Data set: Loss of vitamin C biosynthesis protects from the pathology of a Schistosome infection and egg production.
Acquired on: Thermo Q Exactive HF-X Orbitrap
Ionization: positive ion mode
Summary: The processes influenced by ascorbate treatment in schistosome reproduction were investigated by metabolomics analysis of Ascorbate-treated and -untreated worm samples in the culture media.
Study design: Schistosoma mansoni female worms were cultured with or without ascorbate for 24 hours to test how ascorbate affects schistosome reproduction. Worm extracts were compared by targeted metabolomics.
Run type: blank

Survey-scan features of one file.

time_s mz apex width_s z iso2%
775 344.227 5.9e4 43 - -
775 228.063 5.7e4 14 - -
775 160.096 5.4e4 15 - -
775 315.970 4.4e4 19 - -
775 461.899 4.2e4 19 - -
775 96.057 4.1e4 22 - -
775 169.097 3.4e4 9 - -
777 546.398 1.4e5 28 1 -
777 124.039 7.8e4 7 - -
777 257.149 7.2e4 17 - -
777 391.283 5.5e4 99 - -
778 97.039 1.9e5 88 - -
778 175.114 1.7e5 19 - -
778 195.122 1.2e5 6 - -
778 87.055 7.4e4 28 - -
778 634.450 6.1e4 30 - -
778 556.853 4.0e4 35 - -
778 172.133 3.9e4 15 - -
778 123.079 3.5e4 14 - -
779 91.054 4.1e5 251 - -
779 248.058 1.0e5 15 - -
779 199.039 7.5e4 10 - -
779 105.070 5.6e4 10 - -
779 375.902 5.5e4 30 - -
779 244.932 4.8e4 22 - -
779 453.879 4.7e4 16 - -
779 82.052 4.1e4 35 - -
779 98.071 4.1e4 52 - -
779 181.170 3.9e4 9 - -
779 147.076 3.7e4 14 - -
780 136.021 1.5e5 119 - -
780 221.016 1.4e5 74 - -
780 138.066 4.6e4 9 - -
780 652.840 4.0e4 23 - -
781 355.069 1.7e5 6 1 -
781 175.163 8.6e4 19 - -
781 175.090 5.6e4 24 - -
781 76.076 5.4e4 20 - -
781 262.110 3.7e4 6 - -
782 370.981 7.7e4 21 - -
782 129.069 3.8e4 10 - -
782 150.026 3.7e4 8 - -
783 371.100 5.5e5 327 - -
783 468.853 1.5e5 41 1 -
783 89.071 1.2e5 88 - -
783 118.064 7.3e4 38 - -
783 418.891 6.9e4 13 - -
783 174.112 5.4e4 17 - -
783 96.922 5.0e4 43 - -
783 376.936 4.6e4 13 - -
785 335.944 9.5e4 13 - -
785 166.054 6.1e4 19 - -
785 179.063 5.0e4 45 - -
786 189.134 1.8e5 20 - -
786 142.086 4.9e4 25 - -
787 117.102 7.3e4 13 - -
787 122.056 5.8e4 24 - -
787 406.849 4.1e4 19 - -
787 178.986 3.8e4 16 - -
787 432.886 3.3e4 8 - -
788 212.089 1.2e5 16 - -
788 118.084 1.2e5 20 - -
788 118.083 1.1e5 7 - -
788 250.177 6.1e4 24 - -
790 438.840 7.0e4 61 - -
792 212.089 1.2e5 17 - -
792 111.091 1.2e5 67 - -
792 122.056 8.2e4 59 - -
792 283.174 4.1e4 7 - -
793 124.087 2.6e5 15 - -
793 297.959 6.1e4 46 - -
793 134.117 3.7e4 13 - -
794 136.061 9.1e5 60 - -
794 194.154 1.3e5 25 - -
794 252.144 1.2e5 10 - -
794 212.090 1.2e5 7 - -
794 127.123 1.1e5 9 - -
794 347.334 6.6e4 8 - -
794 606.367 5.8e4 20 - -
794 562.341 5.8e4 29 - -
794 540.831 5.0e4 8 - -
794 111.074 4.7e4 24 - -
794 92.070 4.7e4 65 - -
794 604.351 4.5e4 20 - -
794 142.097 3.9e4 17 - -
794 206.128 3.4e4 16 - -
795 239.105 6.0e4 13 - -
795 434.865 5.2e4 23 - -
795 117.070 3.3e4 16 - -
796 200.128 7.7e4 30 - -
796 121.065 6.3e4 14 - -
796 376.936 4.7e4 12 - -
796 194.997 4.4e4 34 - -
796 118.095 3.7e4 35 - -
797 447.115 2.6e5 79 - -
797 393.947 5.9e4 15 - -
797 74.061 4.8e4 24 - -
797 313.113 4.4e4 24 - -
797 118.064 4.3e4 16 - -
797 173.092 4.0e4 56 - -
797 70.066 3.4e4 13 - -
799 334.960 8.5e4 14 - -
799 150.026 4.9e4 14 - -
799 147.076 4.7e4 16 - -
799 206.991 3.4e4 14 - -
799 123.079 3.4e4 13 - -
800 124.087 2.1e5 6 - -
800 94.065 4.3e4 45 - -
800 252.170 4.0e4 44 - -
800 270.147 4.0e4 17 - -
800 357.926 3.4e4 14 - -
801 139.988 4.3e4 16 - -
801 304.899 3.6e4 10 - -
801 85.076 3.5e4 10 - -
802 142.097 4.6e4 9 - -
803 226.971 4.0e4 24 - -
804 124.087 2.5e5 13 - -
804 193.001 8.5e4 55 - -
804 283.174 5.5e4 14 - -
804 199.000 5.2e4 23 - -
804 545.997 4.3e4 61 - -
804 536.859 4.1e4 13 - -
804 153.091 3.6e4 10 - -
804 133.097 3.3e4 15 - -
806 518.315 6.4e4 44 - -
806 145.008 6.2e4 10 - -
806 392.873 5.4e4 10 - -
806 370.121 4.2e4 20 - -
806 120.090 4.1e4 6 - -
807 372.102 9.2e4 10 - -
807 82.065 4.9e4 29 - -
807 172.133 3.8e4 19 - -
808 95.043 4.2e4 16 - -
809 606.367 4.7e4 9 - -
809 628.381 4.7e4 9 - -
809 186.029 4.5e4 8 - -
809 139.123 4.2e4 38 - -
810 299.977 1.4e5 104 - -
810 212.089 1.3e5 10 - -
810 212.153 7.3e4 34 - -
810 503.376 7.0e4 26 - -
810 161.050 5.9e4 7 - -
810 251.053 4.5e4 14 - -
810 138.055 4.2e4 43 - -
810 139.988 3.8e4 10 - -
810 72.081 3.6e4 12 - -
811 122.080 1.4e5 12 - -
811 166.053 5.8e4 10 - -
811 85.076 4.7e4 7 - -
811 93.045 4.1e4 22 - -
811 129.070 3.9e4 19 - -
812 96.922 4.8e4 63 - -
812 376.936 4.1e4 29 - -
814 470.851 5.3e4 13 - -
814 453.879 5.0e4 32 - -
814 554.814 4.8e4 23 - -
814 358.960 4.5e4 38 - -
814 547.402 4.5e4 48 - -
814 552.833 4.3e4 29 - -
814 161.092 4.2e4 16 - -
814 137.065 4.0e4 43 - -
814 281.037 3.4e4 8 - -
815 118.110 7.4e4 13 - -
815 81.070 6.8e4 46 - -
815 226.143 5.3e4 19 - -
815 117.066 4.1e4 21 - -
816 145.007 7.5e4 38 - -
816 388.252 5.8e4 30 - -
816 194.102 3.7e4 39 - -
818 124.087 2.1e5 10 - -
818 315.970 5.7e4 22 - -
818 186.039 4.7e4 8 - -
819 346.981 1.1e5 77 - -
819 186.029 6.4e4 12 - -
819 212.039 6.0e4 12 - -
819 604.352 5.4e4 15 - -
819 400.243 5.3e4 44 - -
819 149.070 4.5e4 45 - -
819 699.254 4.5e4 35 - -
819 206.066 4.4e4 81 - -
819 386.152 4.3e4 15 - -
821 317.933 1.0e5 14 - -
821 322.909 5.5e4 24 - -
821 452.320 5.1e4 8 - -
821 188.092 4.2e4 26 - -
821 311.133 3.5e4 21 - -
822 111.055 3.7e5 202 - -
822 136.086 1.2e5 23 - -
822 454.814 7.2e4 70 - -
822 158.153 6.9e4 13 - -
822 76.076 5.3e4 51 - -
822 184.108 4.6e4 12 - -
822 250.177 4.4e4 12 - -
822 300.471 3.4e4 17 - -
823 200.128 8.0e4 15 - -
823 300.201 4.4e4 24 - -
823 156.990 4.3e4 35 - -
823 77.833 3.8e4 24 - -
823 510.837 3.4e4 13 - -
824 370.294 1.2e5 15 - -
